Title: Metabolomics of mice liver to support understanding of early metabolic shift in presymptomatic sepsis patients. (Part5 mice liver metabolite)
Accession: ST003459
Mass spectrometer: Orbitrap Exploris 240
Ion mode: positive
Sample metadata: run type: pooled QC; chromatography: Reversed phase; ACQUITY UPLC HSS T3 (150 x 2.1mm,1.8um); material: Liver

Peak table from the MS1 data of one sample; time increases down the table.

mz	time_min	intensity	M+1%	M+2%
289.237	9.91	1.5e5	-	-
513.387	9.92	1.3e5	-	-
412.379	9.94	1.6e5	-	-
276.290	9.94	1.4e5	-	-
285.242	9.95	2.9e5	-	-
243.195	9.95	1.7e5	-	-
614.448	9.95	1.6e5	-	-
783.569	9.95	1.5e5	-	-
127.112	9.95	1.3e5	-	-
329.211	9.96	1.8e5	-	-
356.352	9.96	1.6e5	-	-
590.322	9.97	2.9e5	38	-
463.131	9.98	1.1e6	40	26
371.101	9.98	3.2e5	-	-
480.157	9.98	2.9e5	-	-
445.120	9.98	2.9e5	-	-
297.082	9.98	2.4e5	-	-
782.569	9.98	1.8e5	-	-
526.395	9.98	1.4e5	-	-
571.931	9.98	1.4e5	-	-
223.064	9.99	1.8e5	-	-
167.055	9.99	1.8e5	-	-
481.158	9.99	1.5e5	-	-
438.343	9.99	1.2e5	-	-
358.241	10.01	1.6e5	-	-
566.322	10.02	4.6e5	24	-
565.855	10.02	1.2e5	-	-
542.322	10.03	1.3e6	28	-
272.258	10.04	1.4e6	17	-
353.230	10.04	4.2e5	-	-
294.240	10.04	3.7e5	-	-
549.416	10.04	2.2e5	-	-
367.251	10.04	1.7e5	-	-
400.342	10.04	1.2e5	-	-
502.293	10.06	2.0e5	-	-
398.233	10.07	1.4e5	-	-
804.488	10.07	1.2e5	-	-
549.918	10.10	1.3e5	-	-
360.363	10.13	2.0e5	-	-
228.232	10.15	1.0e6	16	-
250.214	10.15	1.7e5	-	-
299.258	10.19	7.2e5	21	-
313.274	10.19	4.9e5	23	-
503.822	10.20	1.2e5	-	-
321.240	10.21	1.4e5	-	-
320.316	10.24	1.6e5	-	-
303.289	10.24	1.3e5	-	-
261.242	10.25	5.5e5	-	-
568.340	10.26	4.5e5	39	-
363.172	10.28	6.8e5	28	-
385.154	10.28	4.4e5	-	-
521.326	10.28	1.6e5	-	-
311.295	10.28	1.5e5	-	-
283.263	10.29	4.0e5	21	-
326.269	10.29	1.4e5	-	-
325.235	10.31	1.2e5	-	-
87.084	10.33	2.5e5	-	-
370.295	10.33	2.1e5	-	-
544.340	10.34	3.5e5	35	-
527.403	10.34	1.6e5	-	-
520.340	10.40	8.9e5	27	-
570.356	10.41	1.9e5	-	-
364.342	10.44	4.1e5	23	-
444.299	10.44	3.1e5	-	-
487.211	10.44	1.9e5	-	-
347.316	10.44	1.5e5	-	-
441.330	10.44	1.2e5	-	-
471.236	10.45	4.1e5	-	-
449.254	10.45	2.3e5	-	-
371.101	10.46	5.6e5	25	-
682.487	10.46	2.2e5	-	-
403.127	10.46	1.4e5	-	-
776.574	10.47	1.2e5	-	-
228.232	10.51	3.8e5	-	-
314.269	10.53	1.5e5	-	-
645.499	10.56	1.6e5	-	-
279.232	10.57	1.7e5	-	-
488.325	10.58	6.5e5	25	-
408.368	10.58	5.5e5	22	-
600.468	10.58	5.4e5	36	-
515.263	10.58	2.5e5	-	-
493.281	10.58	2.3e5	-	-
379.238	10.59	4.7e5	30	-
250.086	10.59	2.9e5	-	-
557.446	10.59	2.0e5	-	-
362.211	10.59	1.7e5	-	-
384.193	10.59	1.4e5	-	-
505.390	10.59	1.3e5	-	-
241.216	10.61	1.8e5	-	-
521.327	10.61	1.4e5	-	-
546.356	10.62	7.0e5	35	-
513.418	10.62	2.0e5	-	-
194.115	10.64	7.3e5	-	-
155.107	10.64	5.2e5	-	-
303.253	10.64	4.9e5	-	-
125.096	10.64	1.2e5	-	-
325.235	10.65	1.2e6	20	-
172.133	10.65	8.7e5	10	-
468.390	10.65	5.0e5	33	-
285.242	10.65	4.7e5	-	-
188.128	10.65	2.6e5	-	-
173.117	10.65	2.3e5	-	-
352.246	10.65	1.3e5	-	-
732.547	10.69	2.5e5	36	-
727.451	10.69	1.8e5	89	-
532.352	10.70	6.9e5	25	-
452.395	10.70	6.8e5	26	-
261.221	10.70	2.0e5	-	-
705.437	10.71	2.9e5	73	-
688.521	10.73	3.9e5	30	-
401.338	10.73	1.9e5	-	-
644.495	10.76	4.1e5	-	-
683.424	10.76	4.1e5	77	-
503.887	10.76	3.2e5	73	-
661.411	10.78	4.7e5	80	-
556.442	10.80	5.9e5	-	-
368.425	10.80	3.2e5	-	-
662.414	10.80	1.6e5	-	-
639.398	10.81	6.5e5	84	-
496.421	10.82	6.3e5	34	-
512.416	10.82	6.2e5	-	-
576.378	10.82	2.8e5	-	-
617.385	10.84	7.9e5	65	-
358.308	10.85	1.3e5	-	-
485.356	10.86	1.5e5	-	-
716.516	10.86	1.3e5	-	-
336.326	10.87	3.2e5	-	-
281.247	10.87	1.4e5	-	-
595.372	10.88	9.1e5	62	-
424.363	10.88	3.8e5	-	-
380.337	10.89	1.4e5	-	-
573.359	10.90	9.2e5	65	-
463.342	10.91	1.7e5	-	-
441.330	10.91	1.3e5	46	-
551.346	10.93	8.8e5	69	-
540.447	10.93	3.6e5	34	-
620.404	10.93	2.0e5	-	-
820.600	10.93	1.2e5	-	-
399.359	10.96	4.7e5	28	-
584.438	10.97	2.5e5	36	-
776.574	10.97	2.3e5	38	-
468.290	10.98	1.5e5	-	-
529.333	10.99	8.0e5	61	-
732.547	11.00	3.2e5	40	-
507.319	11.01	5.4e5	68	-
584.472	11.01	1.7e5	41	-
253.214	11.03	7.5e5	15	-
688.521	11.03	4.4e5	40	-
255.232	11.03	4.1e5	-	-
237.221	11.03	1.8e5	-	-
644.495	11.05	6.0e5	39	-
952.578	11.05	2.0e5	50	-
716.515	11.05	1.4e5	-	-
485.306	11.07	3.4e5	22	-
496.385	11.07	2.1e5	-	-
600.468	11.08	8.3e5	32	-
413.266	11.09	1.1e6	27	-
908.552	11.09	3.2e5	63	-
708.456	11.09	1.4e5	-	-
496.340	11.10	5.6e5	29	-
672.490	11.10	1.9e5	-	-
429.240	11.10	1.7e5	-	-
71.086	11.11	2.6e5	-	-
463.293	11.11	1.4e5	-	-
452.358	11.11	1.2e5	-	-
556.442	11.12	1.1e6	32	-
358.368	11.12	1.7e5	-	-
864.526	11.13	3.6e5	62	18
512.416	11.14	1.2e6	33	-
312.363	11.14	1.6e5	-	-
628.464	11.15	2.1e5	34	-
665.461	11.15	1.2e5	-	-
820.500	11.16	4.2e5	56	-
468.390	11.17	1.3e6	27	-
746.563	11.17	1.5e5	-	-
292.285	11.19	3.6e5	-	-
297.240	11.19	2.5e5	-	-
659.288	11.20	3.4e5	-	-
637.305	11.20	2.7e5	36	-
407.336	11.20	1.5e5	-	-
513.322	11.20	1.3e5	-	-
675.262	11.20	1.3e5	-	-
512.316	11.20	1.3e5	-	-
380.337	11.21	9.1e5	22	-
363.311	11.21	5.7e5	22	-
776.474	11.21	4.5e5	40	-
684.297	11.22	1.5e5	-	-
535.335	11.22	1.2e5	-	-
319.284	11.23	1.1e6	20	-
336.311	11.23	6.7e5	19	-
540.411	11.24	2.3e5	32	-
732.448	11.25	3.7e5	47	-
269.248	11.27	3.3e5	-	-
309.240	11.27	1.6e5	-	-
556.342	11.27	1.4e5	-	-
557.348	11.27	1.2e5	-	-
688.421	11.30	3.2e5	56	-
280.263	11.30	1.8e5	-	-
694.496	11.31	1.6e5	-	-
600.368	11.32	1.9e5	-	-
